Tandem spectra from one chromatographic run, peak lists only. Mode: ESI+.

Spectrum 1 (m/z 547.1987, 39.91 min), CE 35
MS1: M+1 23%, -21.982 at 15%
529.2730 = 100.0
457.2458 = 95.9
385.2212 = 72.4
487.2680 = 59.6
427.1112 = 15.1
530.3780 = 10.0
488.3463 = 7.7
458.3314 = 6.4
511.1940 = 6.4
367.2458 = 6.1
386.2229 = 4.7
439.1077 = 4.3

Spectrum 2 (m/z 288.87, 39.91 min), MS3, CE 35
271.0191 = 100.0
211.2098 = 48.6
253.2581 = 30.9
127.0798 = 29.2
243.5770 = 19.9
117.0236 = 12.8

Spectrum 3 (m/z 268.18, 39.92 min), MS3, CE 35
212.1014 = 100.0
252.4151 = 22.2
196.0387 = 15.5
212.8168 = 7.7

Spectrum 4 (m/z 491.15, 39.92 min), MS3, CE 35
311.1828 = 100.0
473.1965 = 94.4
293.0096 = 80.5
329.2222 = 78.3
455.4519 = 67.1
346.3817 = 66.6
347.0168 = 34.8
309.1230 = 9.2
328.2151 = 7.0

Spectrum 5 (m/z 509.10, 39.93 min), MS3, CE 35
346.5146 = 100.0
464.4184 = 68.7
491.2795 = 23.7
311.1426 = 23.6

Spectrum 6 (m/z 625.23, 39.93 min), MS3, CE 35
463.2205 = 100.0

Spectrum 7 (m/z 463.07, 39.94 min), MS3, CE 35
301.2195 = 100.0

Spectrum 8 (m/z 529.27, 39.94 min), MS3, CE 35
511.3656 = 100.0
385.3124 = 94.0
469.4022 = 67.6
367.2625 = 51.1
439.1910 = 39.3
325.2006 = 19.7
409.2996 = 15.5
499.3776 = 10.7
295.1042 = 10.2
493.1403 = 8.7
483.2288 = 7.9
470.2399 = 5.4
337.4094 = 5.1
520.1112 = 4.6
512.3847 = 4.1

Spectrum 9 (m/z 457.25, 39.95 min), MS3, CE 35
385.2440 = 100.0
397.3140 = 52.7
295.0789 = 46.6
439.3148 = 33.1
367.2279 = 20.8
325.3653 = 8.1
398.4928 = 7.7
337.1666 = 4.4
427.2968 = 4.1

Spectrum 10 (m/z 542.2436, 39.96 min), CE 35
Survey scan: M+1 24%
491.0189 = 100.0
508.5961 = 54.8
509.2552 = 52.1
526.3707 = 20.4
472.7842 = 20.2
473.4675 = 12.4
455.2548 = 10.9
430.4214 = 9.3
182.2264 = 6.4
525.6891 = 5.4
404.4763 = 4.6
519.1010 = 4.2

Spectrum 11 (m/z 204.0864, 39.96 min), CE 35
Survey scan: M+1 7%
167.9217 = 100.0
113.9106 = 59.8
186.0797 = 34.3
137.9384 = 30.6
125.9437 = 21.4
156.0371 = 20.7
95.9712 = 15.4
144.0345 = 10.2
149.9124 = 9.1

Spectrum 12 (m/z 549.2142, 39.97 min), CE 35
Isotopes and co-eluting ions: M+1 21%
531.2258 = 100.0
387.1932 = 79.5
489.2608 = 57.3
459.2662 = 40.0
532.3358 = 10.7
429.2719 = 9.4
490.3779 = 6.9
369.2979 = 6.6
441.2289 = 6.4
513.3449 = 5.4
388.2149 = 4.9

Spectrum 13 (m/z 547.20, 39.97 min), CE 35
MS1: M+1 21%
529.2584 = 100.0
457.2578 = 65.1
385.2721 = 53.3
487.3644 = 53.2
427.2294 = 14.9
530.2548 = 10.6
511.2394 = 5.5
469.3049 = 5.3
458.3683 = 5.0
397.3369 = 4.6
488.2037 = 4.6

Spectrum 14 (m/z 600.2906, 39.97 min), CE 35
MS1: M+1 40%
582.3311 = 100.0
546.3267 = 41.8
516.3409 = 24.9
564.4056 = 9.7
528.2410 = 4.8

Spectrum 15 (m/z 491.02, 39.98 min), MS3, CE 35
311.2090 = 100.0
473.1987 = 49.6
223.1176 = 33.4
346.9576 = 30.1
293.2960 = 24.3
185.2149 = 18.9
257.0910 = 17.1

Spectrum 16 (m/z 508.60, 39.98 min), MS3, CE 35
489.8593 = 100.0

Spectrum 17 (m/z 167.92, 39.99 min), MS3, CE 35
109.9531 = 100.0
125.8650 = 47.3
150.0882 = 22.6
121.9298 = 19.1
137.9565 = 8.3

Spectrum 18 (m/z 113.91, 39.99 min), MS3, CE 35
95.9359 = 100.0

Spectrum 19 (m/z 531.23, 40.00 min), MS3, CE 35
513.4096 = 100.0
387.2643 = 92.8
501.2897 = 76.0
369.4006 = 45.0
441.2736 = 34.6
370.2556 = 25.7
471.2560 = 23.7
327.2367 = 15.8
472.2712 = 11.3
453.4284 = 6.8
388.0918 = 5.2
411.2167 = 4.8

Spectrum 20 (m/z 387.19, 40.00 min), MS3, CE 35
327.1790 = 100.0
225.1414 = 50.0
369.1960 = 38.9
297.2856 = 27.5
267.1926 = 8.4
351.4544 = 6.3
103.6010 = 4.1

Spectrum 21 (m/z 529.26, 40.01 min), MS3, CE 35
385.3215 = 100.0
367.2498 = 47.4
511.3852 = 42.9
439.2499 = 39.5
409.2830 = 27.2
469.1809 = 22.0
499.4023 = 12.2
470.2182 = 11.5
485.0223 = 7.8
457.1694 = 7.8
368.0540 = 7.6
501.4235 = 5.3
328.9220 = 4.5

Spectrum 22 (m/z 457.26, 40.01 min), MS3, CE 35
385.3274 = 100.0
367.2990 = 33.0
295.2025 = 25.5
439.2833 = 25.4
397.3033 = 15.3
337.2104 = 12.7
427.6176 = 7.7
368.4389 = 4.5

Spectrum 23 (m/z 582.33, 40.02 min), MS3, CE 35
546.3842 = 100.0
516.3040 = 27.0
564.3041 = 25.4
400.1696 = 18.3
528.2537 = 17.8
421.1304 = 17.4
504.6333 = 14.8
436.2982 = 11.5
418.4005 = 11.0
528.8633 = 9.5
526.3155 = 7.7
311.2572 = 5.8
388.7399 = 4.5
382.0659 = 4.4
492.7465 = 4.1

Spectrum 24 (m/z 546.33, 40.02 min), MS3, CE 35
528.3868 = 100.0
400.3433 = 51.9
343.2007 = 45.4
382.2615 = 44.0
421.5024 = 29.8
204.1723 = 27.7
273.1278 = 17.6
325.1035 = 14.8
408.4241 = 12.3
426.3215 = 9.6
353.3538 = 8.7
261.3261 = 7.6
196.9414 = 5.5
339.3314 = 5.1
381.1035 = 4.2

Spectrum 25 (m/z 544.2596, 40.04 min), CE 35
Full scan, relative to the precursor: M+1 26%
491.1303 = 100.0
509.1425 = 80.1
526.3077 = 40.5
508.4520 = 28.1
490.4970 = 15.7
365.0533 = 10.9
535.0983 = 10.5
473.1685 = 9.7
455.2402 = 6.9
382.2786 = 6.5
428.2543 = 5.1
505.2691 = 4.8
425.2473 = 4.6
311.1796 = 4.0

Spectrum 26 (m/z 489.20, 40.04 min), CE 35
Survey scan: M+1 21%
471.2549 = 100.0
327.0337 = 78.8
309.2547 = 71.8
453.1969 = 66.4
345.0621 = 41.7
291.0977 = 22.5
183.0163 = 21.4
435.2637 = 17.5
417.1971 = 7.8
408.3297 = 7.2
343.0453 = 7.0
263.0907 = 6.7
398.8009 = 4.1
249.0622 = 4.1

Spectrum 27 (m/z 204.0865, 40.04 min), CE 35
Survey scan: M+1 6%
168.0022 = 100.0
114.0083 = 75.8
185.9695 = 41.1
125.9254 = 23.1
137.9711 = 23.1
155.9350 = 20.8
95.8756 = 18.4
144.0231 = 10.9
149.9958 = 6.7
127.0038 = 6.0

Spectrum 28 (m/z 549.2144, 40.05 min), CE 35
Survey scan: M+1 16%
531.3217 = 100.0
387.1912 = 72.6
489.3223 = 35.7
459.2346 = 32.9
429.1380 = 10.1
532.3644 = 8.7
388.2379 = 6.2
513.3004 = 6.0
369.3084 = 4.9

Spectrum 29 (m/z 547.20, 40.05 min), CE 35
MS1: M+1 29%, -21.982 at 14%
457.3897 = 100.0
529.2420 = 73.8
385.1949 = 55.5
487.3400 = 49.4
427.0974 = 16.3
488.4359 = 12.8
439.0989 = 11.4
530.2888 = 11.0
511.2413 = 9.3
328.9850 = 5.3
458.2552 = 5.1
518.2202 = 4.7

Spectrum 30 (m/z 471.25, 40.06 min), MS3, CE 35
327.0447 = 100.0
453.2755 = 98.7
435.3939 = 52.9
245.1917 = 44.0
309.2231 = 33.1
193.0969 = 24.7
165.0903 = 20.6
411.4297 = 20.2
345.1325 = 18.9
281.1855 = 18.8
263.1374 = 13.0
383.2062 = 12.2
189.1419 = 10.5
369.2570 = 9.9
416.8402 = 8.3
182.9030 = 7.8
370.4139 = 7.4
159.0436 = 6.0
399.1629 = 5.2
441.2459 = 4.7

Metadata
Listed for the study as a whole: food metagenome, blank sample
Acquired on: LTQ-FT (Thermo Fisher Scientific)
This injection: organism: food metagenome; food: Honey
Project: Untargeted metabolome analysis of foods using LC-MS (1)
